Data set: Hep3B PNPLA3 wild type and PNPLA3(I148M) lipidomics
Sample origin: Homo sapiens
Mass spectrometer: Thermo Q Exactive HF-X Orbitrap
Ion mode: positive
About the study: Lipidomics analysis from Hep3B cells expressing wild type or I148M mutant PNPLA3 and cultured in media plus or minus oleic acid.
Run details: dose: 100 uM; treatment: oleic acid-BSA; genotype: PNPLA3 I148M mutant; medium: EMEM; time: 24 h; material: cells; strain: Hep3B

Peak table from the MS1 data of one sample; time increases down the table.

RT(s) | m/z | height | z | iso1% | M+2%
812 | 1068.6873 | 7.3e5 | - | - | -
812 | 717.6135 | 7.3e5 | - | - | -
812 | 673.5285 | 7.2e5 | - | - | -
812 | 663.4532 | 2.9e6 | 1 | 50 | -
812 | 361.2734 | 2.6e6 | 1 | 26 | -
812 | 676.5272 | 1.4e6 | 1 | 40 | -
812 | 768.3365 | 7.4e5 | - | - | -
812 | 1282.0196 | 6.7e5 | 1 | 68 | -
812 | 269.2261 | 5.9e5 | - | - | -
812 | 934.6369 | 5.7e5 | - | - | -
813 | 876.8010 | 6.4e5 | - | - | -
814 | 643.5292 | 6.6e6 | 1 | 51 | 13
814 | 1308.0345 | 1.5e6 | 1 | 94 | 40
814 | 780.5507 | 1.2e6 | 1 | 67 | -
814 | 625.5193 | 1.2e6 | - | - | -
814 | 617.5498 | 1.2e6 | 1 | 51 | -
814 | 653.5503 | 9.3e5 | - | - | -
814 | 1451.1041 | 7.5e5 | 1 | 65 | -
814 | 780.9416 | 7.3e5 | - | - | -
814 | 797.6205 | 6.3e5 | - | - | -
815 | 1258.0182 | 3.5e6 | 1 | 88 | 41
815 | 754.5356 | 2.1e6 | 1 | 44 | -
815 | 524.5397 | 2.0e6 | - | - | -
815 | 1544.1621 | 1.3e6 | 1 | 115 | -
815 | 1528.1287 | 1.3e6 | 1 | 65 | 86
815 | 525.5434 | 1.1e6 | - | - | -
815 | 774.6836 | 1.1e6 | - | - | -
815 | 655.5653 | 9.0e5 | - | - | -
815 | 1571.1826 | 8.0e5 | - | - | -
815 | 1439.1033 | 6.9e5 | - | - | -
815 | 778.6122 | 6.5e5 | - | - | -
815 | 1532.1577 | 6.4e5 | - | - | -
815 | 1583.1813 | 6.1e5 | - | - | -
815 | 1413.0910 | 6.0e5 | - | - | -
816 | 702.5427 | 7.1e6 | 1 | 40 | 9
816 | 591.5342 | 3.2e6 | 1 | 43 | 14
816 | 1502.1169 | 1.6e6 | 1 | 73 | -
816 | 1556.1626 | 1.3e6 | 1 | 72 | 54
816 | 1149.7978 | 1.2e6 | 1 | 65 | -
816 | 774.6671 | 1.0e6 | - | - | -
816 | 1564.1317 | 9.9e5 | - | - | -
816 | 1566.1429 | 8.4e5 | 1 | 62 | 76
816 | 1518.1475 | 7.8e5 | 1 | 104 | -
816 | 776.8592 | 6.0e5 | - | - | -
817 | 629.5501 | 7.4e6 | 1 | 49 | -
817 | 1132.7715 | 4.3e6 | 1 | 67 | 30
817 | 797.6546 | 2.5e6 | 1 | 54 | 17
817 | 1540.1327 | 2.3e6 | 1 | 95 | 55
817 | 1483.9334 | 8.0e5 | 1 | 108 | -
817 | 1154.7534 | 5.9e5 | 1 | 89 | -
818 | 719.5773 | 8.4e6 | - | - | -
818 | 792.5508 | 6.1e6 | 1 | 52 | -
818 | 740.5564 | 9.4e5 | 1 | 49 | -
818 | 1570.1790 | 7.5e5 | - | - | -
818 | 591.4874 | 7.1e5 | - | - | -
818 | 703.6543 | 6.7e5 | - | - | -
818 | 1401.0878 | 6.3e5 | - | - | -
819 | 777.6098 | 4.2e6 | - | - | -
819 | 770.6037 | 4.0e6 | - | - | -
819 | 796.6199 | 2.3e6 | - | - | -
819 | 1155.9710 | 2.1e6 | 1 | 97 | 32
819 | 606.4575 | 1.2e6 | - | - | -
819 | 822.6354 | 6.3e5 | - | - | -
819 | 764.3557 | 6.1e5 | - | - | -
820 | 707.5006 | 3.8e6 | 1 | 48 | -
820 | 1389.0899 | 9.1e5 | 1 | 82 | 41
820 | 1177.0308 | 7.1e5 | 1 | 68 | -
820 | 1197.9622 | 6.2e5 | 1 | 83 | -
820 | 1181.9867 | 5.9e6 | 1 | 78 | 33
820 | 669.5454 | 3.4e6 | 1 | 52 | -
820 | 860.6140 | 1.4e6 | 1 | 66 | -
820 | 766.5715 | 1.1e6 | 1 | 55 | -
820 | 1284.0342 | 1.0e6 | 1 | 96 | 47
820 | 1363.0744 | 9.8e5 | 1 | 67 | -
821 | 728.5588 | 3.9e6 | 1 | 48 | 15
821 | 771.6078 | 1.8e6 | - | - | -
821 | 387.2891 | 1.4e6 | - | - | -
821 | 1402.0932 | 6.2e5 | - | - | -
822 | 575.5031 | 8.2e6 | 1 | 41 | 11
822 | 868.6067 | 1.6e6 | 1 | 47 | -
822 | 593.5139 | 1.5e6 | 1 | 50 | -
822 | 712.5874 | 1.3e6 | 1 | 66 | -
822 | 688.5206 | 9.7e5 | - | - | -
822 | 419.3153 | 6.7e5 | - | - | -
822 | 557.4453 | 6.7e5 | - | - | -
822 | 717.5444 | 6.6e5 | - | - | -
823 | 1203.0474 | 2.3e6 | 1 | 78 | 35
823 | 1223.9775 | 1.1e6 | 1 | 101 | 52
823 | 214.3513 | 6.5e5 | - | - | -
823 | 830.5919 | 5.9e5 | - | - | -
824 | 1263.8300 | 3.2e6 | 1 | 64 | 33
824 | 713.6554 | 6.3e5 | - | - | -
824 | 1280.8564 | 5.9e5 | 1 | 52 | -
825 | 644.4939 | 1.2e6 | - | - | -
825 | 684.6111 | 1.2e6 | - | - | -
825 | 666.6014 | 9.6e5 | - | - | -
825 | 723.5106 | 7.0e5 | - | - | -
825 | 1285.8130 | 6.9e5 | 1 | 63 | -
825 | 214.3571 | 6.6e5 | - | - | -
826 | 774.5353 | 9.7e5 | - | - | -
828 | 886.6286 | 1.0e6 | 1 | 44 | -
828 | 771.6393 | 9.9e5 | - | - | -
828 | 658.5958 | 8.9e5 | - | - | -
829 | 794.6054 | 6.6e6 | 1 | 51 | -
829 | 683.6083 | 2.0e6 | - | - | -
829 | 890.6370 | 1.7e6 | 1 | 49 | 25
829 | 804.5753 | 1.3e6 | - | - | -
829 | 970.7186 | 1.1e6 | 1 | 62 | -
829 | 760.6674 | 6.8e5 | - | - | -
829 | 847.6896 | 6.8e5 | 1 | 52 | -
829 | 704.6304 | 6.6e5 | - | - | -
829 | 641.5490 | 6.0e5 | - | - | -
829 | 1106.7557 | 2.1e6 | 1 | 72 | 26
829 | 825.6184 | 1.5e6 | - | - | -
829 | 666.6587 | 1.0e6 | - | - | -
830 | 588.5324 | 8.6e6 | 1 | 43 | 9
830 | 1181.0394 | 2.2e6 | 1 | 87 | 35
830 | 842.5926 | 1.3e6 | 1 | 58 | -
830 | 584.4728 | 1.2e6 | - | - | -
830 | 604.5063 | 8.9e5 | 1 | 50 | -
830 | 1154.0769 | 6.8e5 | 1 | 66 | -
831 | 778.5748 | 3.3e6 | 1 | 46 | 12
831 | 610.5861 | 2.3e6 | 1 | 39 | -
831 | 530.5295 | 8.1e5 | 1 | 44 | -
833 | 1234.0183 | 2.6e6 | 1 | 84 | 35
833 | 1207.0551 | 2.3e6 | 1 | 81 | 28
834 | 681.6503 | 6.3e6 | 1 | 49 | -
834 | 820.6214 | 5.8e6 | 1 | 52 | 14
834 | 339.2892 | 4.3e6 | 1 | 24 | -
834 | 337.2735 | 4.3e6 | 1 | 24 | -
834 | 703.6257 | 3.0e6 | - | - | -
834 | 824.6133 | 2.5e6 | - | - | -
834 | 527.4346 | 5.9e5 | - | - | -
835 | 1260.0341 | 4.6e6 | 1 | 87 | 36
835 | 601.5188 | 4.0e6 | 1 | 39 | -
835 | 619.5297 | 1.9e6 | 1 | 62 | -
835 | 826.6309 | 1.7e6 | - | - | -
835 | 657.5930 | 1.3e6 | - | - | -
835 | 680.4799 | 1.3e6 | - | - | -
835 | 313.3210 | 8.6e5 | 1 | 30 | -
835 | 452.3944 | 6.8e5 | 1 | 32 | -
835 | 468.3894 | 6.3e5 | - | - | -
836 | 1052.6915 | 1.5e6 | 1 | 68 | 27
836 | 663.5666 | 1.1e6 | 1 | 34 | -
837 | 628.4994 | 1.0e6 | - | - | -
837 | 683.6570 | 7.8e5 | - | - | -
837 | 352.2456 | 6.2e5 | - | - | -
838 | 274.2739 | 2.1e6 | - | - | -
838 | 1011.9059 | 1.1e6 | 1 | 72 | 31
838 | 668.6169 | 1.1e6 | - | - | -
838 | 708.6090 | 7.6e5 | - | - | -
839 | 723.6016 | 3.5e6 | 1 | 46 | 15
839 | 665.6550 | 2.0e6 | - | - | -
839 | 1237.8142 | 1.5e6 | 1 | 83 | 44
839 | 1005.8562 | 1.2e6 | 1 | 77 | -
839 | 700.6062 | 7.5e5 | - | - | -
839 | 745.6548 | 3.4e6 | 1 | 40 | 11
839 | 729.6609 | 1.9e6 | 1 | 44 | -
839 | 1027.9124 | 1.2e6 | 1 | 73 | -
840 | 822.5979 | 5.3e6 | - | - | -
840 | 707.6054 | 1.6e6 | - | - | -
842 | 707.4983 | 1.5e6 | - | - | -
842 | 665.5117 | 9.5e5 | - | - | -
842 | 271.1515 | 6.9e5 | - | - | -
843 | 818.5664 | 2.5e6 | 1 | 49 | -
843 | 641.5976 | 1.1e6 | 1 | 54 | -
843 | 658.6244 | 9.3e5 | 1 | 41 | -
843 | 666.5136 | 6.7e5 | - | - | -
844 | 667.6134 | 1.9e6 | - | - | -
844 | 655.5655 | 1.6e6 | 1 | 48 | -
844 | 600.5714 | 8.0e5 | 1 | 49 | -
844 | 618.5814 | 7.2e5 | 1 | 41 | -
844 | 640.5626 | 6.9e5 | 1 | 64 | -
844 | 338.3414 | 6.0e5 | - | - | -
845 | 768.5878 | 2.7e6 | 1 | 44 | -
845 | 868.5808 | 9.0e5 | 1 | 40 | -
845 | 369.3514 | 7.0e5 | - | - | -
845 | 719.6493 | 7.0e5 | - | - | -
846 | 712.5874 | 3.7e6 | 1 | 47 | 15
846 | 686.5731 | 3.3e6 | 1 | 54 | 14
846 | 691.5271 | 2.9e6 | 1 | 56 | 16
846 | 717.5424 | 2.8e6 | - | - | -
846 | 733.5166 | 1.4e6 | 1 | 39 | -
846 | 1566.1494 | 6.3e5 | 1 | 75 | 49
847 | 792.5507 | 3.6e6 | 1 | 46 | -
847 | 629.5501 | 2.9e6 | 1 | 57 | -
847 | 910.6357 | 9.8e5 | 1 | 63 | 34
847 | 708.5054 | 8.5e5 | - | - | -
847 | 866.2008 | 7.2e5 | 1 | 75 | 89
848 | 772.6205 | 4.0e6 | 1 | 56 | -
848 | 742.5721 | 1.0e6 | - | - | -
848 | 633.5809 | 9.4e5 | 1 | 48 | -
848 | 1540.1295 | 7.5e5 | 1 | 88 | 37
849 | 888.6464 | 2.4e6 | 1 | 58 | -
849 | 1120.7706 | 1.3e6 | 1 | 63 | 39
849 | 1353.8628 | 1.1e6 | 1 | 76 | 42
849 | 496.4205 | 8.9e5 | - | - | -
850 | 1026.6757 | 7.4e5 | 1 | 60 | -
850 | 641.5116 | 3.1e6 | 1 | 57 | -
850 | 614.5479 | 2.4e6 | 1 | 36 | -
850 | 657.4853 | 1.5e6 | - | - | -
850 | 758.6059 | 1.5e6 | - | - | -
850 | 660.5555 | 1.2e6 | - | - | -
850 | 732.5897 | 1.0e6 | 1 | 56 | -
850 | 827.6337 | 8.4e5 | - | - | -
851 | 796.6205 | 7.5e6 | 1 | 48 | 14
851 | 807.6340 | 3.2e6 | 1 | 52 | -
851 | 890.6624 | 2.9e6 | 1 | 57 | 19
851 | 574.5553 | 2.7e6 | 1 | 48 | -
851 | 592.5659 | 2.7e6 | 1 | 37 | 11
851 | 1152.7973 | 1.0e6 | - | - | -
851 | 872.6151 | 6.3e5 | - | - | -
852 | 848.6113 | 3.3e6 | 1 | 44 | -
852 | 822.6368 | 3.0e6 | 1 | 56 | -
852 | 1558.1734 | 1.0e6 | 1 | 83 | -
852 | 746.6504 | 9.0e5 | - | - | -
852 | 1429.1177 | 8.0e5 | 1 | 75 | -
853 | 636.5556 | 3.7e6 | 1 | 45 | -
853 | 610.5399 | 3.6e6 | 1 | 49 | -
853 | 788.7502 | 1.5e6 | - | - | -
853 | 878.5852 | 1.3e6 | 1 | 53 | -
853 | 862.6295 | 1.2e6 | - | - | -
853 | 626.5134 | 1.1e6 | - | - | -
853 | 946.5708 | 9.1e5 | 1 | 68 | -
853 | 619.5288 | 6.6e5 | - | - | -
854 | 788.6519 | 8.7e6 | 1 | 55 | 15
854 | 826.5720 | 6.6e6 | 1 | 43 | 18
854 | 1398.1486 | 3.5e6 | 1 | 70 | 33
854 | 570.5470 | 1.5e6 | 1 | 48 | -
854 | 1198.0887 | 1.3e6 | - | - | -
854 | 346.3330 | 1.1e6 | - | - | -
854 | 800.1074 | 1.1e6 | - | - | -
854 | 607.5573 | 7.1e5 | - | - | -
855 | 605.5832 | 4.4e6 | 1 | 32 | -
855 | 789.7038 | 3.0e6 | - | - | -
855 | 832.6557 | 2.3e6 | - | - | -
855 | 299.2578 | 1.5e6 | - | - | -
855 | 788.2097 | 1.2e6 | 1 | 48 | -
855 | 811.0998 | 9.6e5 | - | - | -
855 | 1455.1327 | 9.1e5 | - | - | -
855 | 363.2889 | 7.6e5 | - | - | -
856 | 662.5715 | 7.5e6 | 1 | 48 | 13
856 | 820.5842 | 3.4e6 | 1 | 61 | -
856 | 667.5273 | 2.0e6 | 1 | 46 | -
856 | 781.6204 | 1.8e6 | - | - | -
856 | 844.5805 | 1.0e6 | - | - | -
856 | 681.5809 | 8.2e5 | - | - | -
856 | 852.6465 | 5.6e5 | - | - | -
857 | 1576.2251 | 5.4e6 | 1 | 91 | 47
857 | 789.5334 | 2.5e6 | - | - | -
857 | 789.5506 | 1.7e6 | - | - | -
857 | 645.5448 | 1.3e6 | - | - | -
857 | 1610.2068 | 1.1e6 | 1 | 115 | -
857 | 1391.1030 | 1.1e6 | - | - | -
857 | 1598.2028 | 9.0e5 | - | - | -
857 | 1548.1855 | 7.0e5 | - | - | -
858 | 782.1791 | 3.0e6 | - | - | -
858 | 795.1316 | 2.9e6 | - | - | -
858 | 852.5881 | 2.8e6 | - | - | -
858 | 1550.2060 | 1.7e6 | - | - | -
858 | 796.1467 | 1.5e6 | - | - | -
858 | 1456.1386 | 1.3e6 | - | - | -
858 | 800.5542 | 1.2e6 | - | - | -
858 | 598.5400 | 1.2e6 | - | - | -
858 | 756.4805 | 9.0e5 | - | - | -
858 | 788.7005 | 6.7e6 | - | - | -
858 | 818.5906 | 4.5e6 | - | - | -
858 | 756.6346 | 1.9e6 | - | - | -
858 | 214.3564 | 1.9e6 | - | - | -
859 | 834.6531 | 2.5e6 | 1 | 37 | -
859 | 579.5349 | 1.9e6 | - | - | -
860 | 794.5668 | 6.3e6 | 1 | 52 | -
860 | 762.6356 | 2.3e6 | 1 | 53 | -
860 | 1551.2100 | 1.8e6 | - | - | -
860 | 1608.1915 | 9.5e5 | - | - | -
860 | 859.6703 | 6.8e5 | - | - | -
860 | 200.3645 | 6.5e5 | - | - | -
861 | 1586.2087 | 5.2e6 | 1 | 117 | 67
861 | 1544.1617 | 4.6e6 | 1 | 89 | 53
861 | 853.5898 | 1.7e6 | - | - | -
861 | 778.9010 | 1.2e6 | - | - | -
861 | 203.6541 | 1.1e6 | - | - | -
861 | 766.3441 | 9.9e5 | - | - | -
861 | 814.2068 | 9.3e5 | - | - | -
862 | 1602.2406 | 5.4e6 | 1 | 93 | -
862 | 1628.2553 | 2.5e6 | 1 | 92 | 58
862 | 1605.2457 | 1.4e6 | - | - | -
862 | 203.6596 | 9.9e5 | - | - | -
862 | 788.4574 | 7.5e5 | - | - | -
863 | 1518.1467 | 7.4e6 | 1 | 97 | 59
863 | 624.5549 | 1.0e6 | - | - | -
863 | 203.9054 | 6.6e5 | - | - | -
864 | 746.6314 | 3.3e6 | - | - | -
864 | 821.4647 | 2.7e6 | - | - | -
864 | 807.8745 | 2.6e6 | - | - | -
864 | 819.5946 | 2.4e6 | - | - | -
864 | 808.8674 | 1.4e6 | - | - | -
864 | 1558.2395 | 1.2e6 | - | - | -
864 | 830.5205 | 1.0e6 | - | - | -
865 | 821.4735 | 2.3e6 | 1 | 55 | -
865 | 808.6658 | 2.2e6 | 1 | 59 | -
865 | 1579.2311 | 1.4e6 | - | - | -
865 | 1582.1728 | 1.1e6 | - | - | -
865 | 203.9099 | 6.9e5 | - | - | -
865 | 752.5693 | 2.3e6 | 1 | 40 | -
865 | 740.6408 | 2.2e6 | - | - | -
865 | 783.1705 | 1.4e6 | - | - | -
865 | 1590.1694 | 1.2e6 | - | - | -
865 | 759.6742 | 8.8e5 | - | - | -
865 | 741.6335 | 8.6e5 | - | - | -
866 | 1508.1609 | 2.3e6 | 1 | 93 | 53
866 | 784.5209 | 9.2e5 | - | - | -
866 | 703.5737 | 8.4e5 | - | - | -
866 | 302.7910 | 8.2e5 | - | - | -
866 | 815.0624 | 7.3e5 | - | - | -
866 | 736.5747 | 6.4e5 | - | - | -
867 | 214.3521 | 2.3e6 | - | - | -
867 | 1514.1114 | 1.4e6 | 1 | 84 | -
867 | 1556.1600 | 1.2e6 | - | - | -
867 | 681.5808 | 1.1e6 | - | - | -
867 | 814.2130 | 9.4e5 | - | - | -
867 | 1583.1769 | 8.4e5 | - | - | -
867 | 872.5676 | 7.8e5 | - | - | -
868 | 1568.1645 | 1.9e6 | 1 | 123 | 65
868 | 659.5968 | 1.5e6 | - | - | -
868 | 1591.1724 | 1.0e6 | - | - | -
868 | 792.5730 | 7.0e5 | - | - | -
868 | 1637.2262 | 6.5e5 | - | - | -
869 | 1354.8934 | 5.1e6 | 1 | 85 | 40
869 | 1359.8489 | 4.1e6 | 1 | 69 | 26
869 | 788.7258 | 2.1e6 | - | - | -
869 | 748.6118 | 7.3e5 | - | - | -
870 | 778.5755 | 1.6e6 | - | - | -
870 | 788.2011 | 8.2e5 | - | - | -
870 | 827.6343 | 5.7e5 | - | - | -
871 | 1150.7829 | 5.5e6 | 1 | 73 | 29
871 | 1611.2080 | 9.7e5 | - | - | -
871 | 1172.7630 | 8.7e5 | - | - | -
871 | 866.5867 | 8.0e5 | - | - | -
872 | 706.5376 | 9.0e5 | - | - | -
872 | 800.1075 | 7.2e5 | - | - | -
872 | 1598.2069 | 6.8e5 | - | - | -
872 | 1624.2219 | 6.4e5 | - | - | -
873 | 848.6159 | 5.5e6 | 1 | 59 | 23
873 | 858.6683 | 1.3e6 | 1 | 63 | -
873 | 600.4680 | 1.2e6 | - | - | -
873 | 781.6196 | 9.6e5 | - | - | -
873 | 835.6571 | 8.9e5 | - | - | -
873 | 826.6294 | 8.8e5 | - | - | -
873 | 813.1162 | 8.1e5 | - | - | -
873 | 814.7714 | 6.9e5 | - | - | -
873 | 832.1958 | 6.4e5 | - | - | -
874 | 878.5868 | 1.1e6 | 1 | 70 | -
874 | 828.5756 | 9.7e5 | - | - | -
874 | 811.1001 | 9.4e5 | - | - | -
874 | 788.4814 | 8.3e5 | - | - | -
874 | 892.6051 | 6.7e5 | - | - | -
874 | 833.6511 | 4.4e6 | - | - | -
874 | 946.5721 | 8.2e5 | - | - | -
874 | 824.1068 | 8.1e5 | - | - | -
874 | 808.8702 | 7.2e5 | - | - | -
875 | 809.5874 | 1.2e6 | - | - | -
875 | 820.5923 | 8.8e5 | - | - | -
875 | 890.6621 | 8.5e5 | - | - | -
876 | 565.5664 | 5.1e6 | 1 | 35 | 11
876 | 758.2221 | 6.8e5 | - | - | -
877 | 766.5734 | 8.4e5 | - | - | -
877 | 854.5906 | 6.5e5 | - | - | -
878 | 662.5716 | 3.2e6 | 1 | 55 | -
878 | 904.6013 | 7.5e5 | 1 | 71 | -
878 | 894.6194 | 6.2e5 | - | - | -
878 | 859.2506 | 5.8e5 | - | - | -
878 | 629.5040 | 5.8e5 | - | - | -
878 | 208.0393 | 5.7e5 | - | - | -
879 | 807.6351 | 3.5e6 | 1 | 38 | -
879 | 782.6521 | 1.4e6 | 1 | 46 | -
879 | 655.5655 | 8.8e5 | - | - | -
879 | 1120.7705 | 8.5e5 | 1 | 64 | -
879 | 947.5774 | 6.4e5 | - | - | -
879 | 1585.1980 | 5.9e5 | - | - | -
880 | 798.5985 | 8.4e6 | 1 | 52 | -
880 | 667.5273 | 1.3e6 | 1 | 55 | -
880 | 718.5391 | 7.5e5 | - | - | -
881 | 1311.8515 | 3.4e6 | 1 | 70 | 30
881 | 753.6125 | 1.0e6 | 1 | 48 | -
882 | 688.5873 | 8.7e6 | 1 | 48 | 13
882 | 712.5877 | 2.1e6 | 1 | 62 | -
882 | 1328.8766 | 2.0e6 | 1 | 62 | 24
882 | 1333.8318 | 1.2e6 | 1 | 89 | -
882 | 339.2893 | 8.6e5 | - | - | -
882 | 1481.1522 | 8.1e5 | 1 | 101 | 62
882 | 733.5167 | 6.4e5 | - | - | -
882 | 693.5430 | 4.3e6 | 1 | 44 | -
882 | 709.5174 | 2.0e6 | 1 | 55 | -
882 | 671.5613 | 1.5e6 | - | - | -
882 | 783.5717 | 1.1e6 | - | - | -
882 | 717.5436 | 8.6e5 | - | - | -
883 | 1251.8279 | 6.5e5 | - | - | -
886 | 788.6840 | 1.2e6 | - | - | -
886 | 568.5665 | 5.7e5 | 1 | 50 | -
